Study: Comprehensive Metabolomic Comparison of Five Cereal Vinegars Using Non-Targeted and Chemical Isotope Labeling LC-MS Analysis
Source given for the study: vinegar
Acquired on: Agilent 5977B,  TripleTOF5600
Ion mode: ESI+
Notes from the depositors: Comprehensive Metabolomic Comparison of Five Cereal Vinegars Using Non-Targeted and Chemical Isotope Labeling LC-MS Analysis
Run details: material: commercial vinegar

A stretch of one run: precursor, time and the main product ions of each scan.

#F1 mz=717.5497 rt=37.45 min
256.8194:10 717.5553:999

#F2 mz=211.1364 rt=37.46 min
70.0674:52 104.0628:64 140.0471:664 154.0615:77 175.0829:83 183.0696:591 184.0892:169 194.0708:999

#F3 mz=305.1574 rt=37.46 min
58.0667:307 91.0523:999 92.0608:77 213.2382:706 305.1589:844

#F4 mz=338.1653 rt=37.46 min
55.0558:308 57.0723:120 69.0726:132 71.0876:67 81.0715:143 83.0891:218 91.0528:152 95.0880:155 97.1039:137 107.0909:124 111.0767:210 125.0947:178 139.1071:47 163.1508:203 177.1637:53 201.0468:226 214.0988:116 240.2405:123 303.2980:659 320.2249:142 321.3201:999

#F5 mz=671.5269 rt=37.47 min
172.1356:253 671.5327:999

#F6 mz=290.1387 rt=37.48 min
57.0768:87 81.0703:208 88.0772:217 168.0636:300 174.0139:610 242.2410:999

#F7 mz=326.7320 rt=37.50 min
77.0386:291 80.9495:187 80.9722:170 98.9858:999 151.0540:116 152.0672:444 168.0559:221 168.0708:49 174.9981:276 215.0130:97 215.0263:347 228.0866:86 228.0987:114 251.0307:90

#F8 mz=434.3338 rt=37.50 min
71.0889:307 80.9439:82 85.0990:168 119.0836:298 149.0215:999 150.0280:111 434.3317:569

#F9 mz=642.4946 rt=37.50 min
80.9503:52 215.1235:84 283.2680:257 369.2144:459 369.2402:330 397.2904:305 425.3280:197 453.3574:699 467.3564:124 467.3676:310 467.4146:62 495.4505:999 517.3828:130 533.5333:176 625.4807:287 642.4905:784

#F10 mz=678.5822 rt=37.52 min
96.9238:34 309.2846:211 661.4862:267 678.5739:234 678.5897:999

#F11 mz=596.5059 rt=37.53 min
88.0805:56 133.0794:46 283.1660:101 283.2736:201 311.2657:70 311.2950:999 312.3197:964 312.3451:141 330.3340:362 340.3635:147 579.4727:838 579.4939:312 596.5040:146

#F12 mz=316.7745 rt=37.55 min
80.9490:999 174.0084:475 256.2612:115

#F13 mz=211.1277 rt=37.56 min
70.0627:242 70.0707:242 140.0453:456 141.0462:343 143.0634:115 166.0599:124 168.0609:999 182.0750:260 184.0858:523 195.0712:269

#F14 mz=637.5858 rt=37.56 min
100.0765:71 282.2737:172 311.3145:66 338.3105:95 356.3315:95 467.8018:54 637.5822:999

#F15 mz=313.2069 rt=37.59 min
57.0757:510 71.0919:190 80.9439:608 91.0588:999 94.0670:873 172.0868:591 213.1297:658 271.1468:371

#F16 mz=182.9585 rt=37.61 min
67.9362:113 75.0251:118 77.0395:120 80.9752:347 89.0427:215 98.9840:317 115.0525:999 128.0573:309 140.0403:108 140.0586:108 141.0600:54 154.0680:226 168.0661:561

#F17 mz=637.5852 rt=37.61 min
56.0530:13 72.0830:17 74.0595:30 80.9509:16 100.0774:54 282.2806:185 282.3005:29 283.2638:59 283.2887:29 338.2989:48 338.3086:63 338.3169:16 356.3358:107 637.5828:999

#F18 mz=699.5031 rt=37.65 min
109.1037:43 119.0849:294 502.3493:999 552.5069:290 654.3928:489 654.4537:841 681.5942:332 682.4676:107

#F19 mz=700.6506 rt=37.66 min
282.2787:91 637.5820:999 655.5851:322 655.6201:46

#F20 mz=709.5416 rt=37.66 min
439.1696:119 439.1938:198 440.2030:159 495.2475:42 496.2364:126 496.2659:906 552.3079:311 552.3322:289 607.3948:93 608.3902:350 663.4432:195 664.4247:366 664.4734:999

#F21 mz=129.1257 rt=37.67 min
55.0572:290 59.9336:495 59.9432:151 61.9294:999 69.0756:730 70.0704:327 84.0788:448 86.0998:281 103.0531:505 112.0764:103

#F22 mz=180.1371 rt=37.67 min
76.0352:56 77.0414:376 84.0836:45 91.0596:61 105.0630:98 117.0770:69 118.0640:69 134.0941:259 136.0739:75 137.0585:75 138.1105:113 147.0842:78 151.0525:526 152.0618:999 153.0720:119 165.0847:123 178.0578:171

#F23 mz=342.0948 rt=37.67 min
59.0543:105 80.9490:999 107.9658:142 152.0583:676 153.0702:509

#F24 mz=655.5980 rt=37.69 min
100.0748:54 282.2753:124 283.2602:50 338.3074:68 356.3159:65 356.3323:40 399.3565:359 637.5838:999 655.5962:355

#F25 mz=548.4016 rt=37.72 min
165.0182:46 193.0122:738 194.0157:376 305.1342:960 306.1403:999 324.1494:65

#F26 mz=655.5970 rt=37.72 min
100.0760:47 282.2774:92 338.3000:67 356.3117:76 399.3520:353 594.5331:49 637.5856:999

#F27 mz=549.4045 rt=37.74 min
165.0195:97 193.0126:420 194.0170:261 195.0197:70 305.1436:483 306.1433:999 307.1465:680 324.1537:90

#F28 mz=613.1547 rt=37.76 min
222.0865:440 223.0607:151 266.9907:369 268.0057:606 268.9762:171 269.0016:209 269.9839:166 281.0389:160 281.0560:379 282.0414:163 282.0534:449 355.0515:159 355.0773:327 356.0579:291 356.0802:643 357.0685:956 358.0485:279 358.0717:999 358.0959:160 372.1057:325 402.9879:274 403.9970:210

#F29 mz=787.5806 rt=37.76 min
83.0886:47 238.2297:80 247.2409:109 311.2483:366 311.2629:309 312.2567:142 312.2750:299 339.2779:64 340.2809:256 340.3029:309 548.5869:41 575.5253:125 576.4971:999 576.5246:402 787.5807:506

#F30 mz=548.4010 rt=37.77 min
193.0139:526 194.0172:175 305.1369:999 306.1408:939 323.1462:44
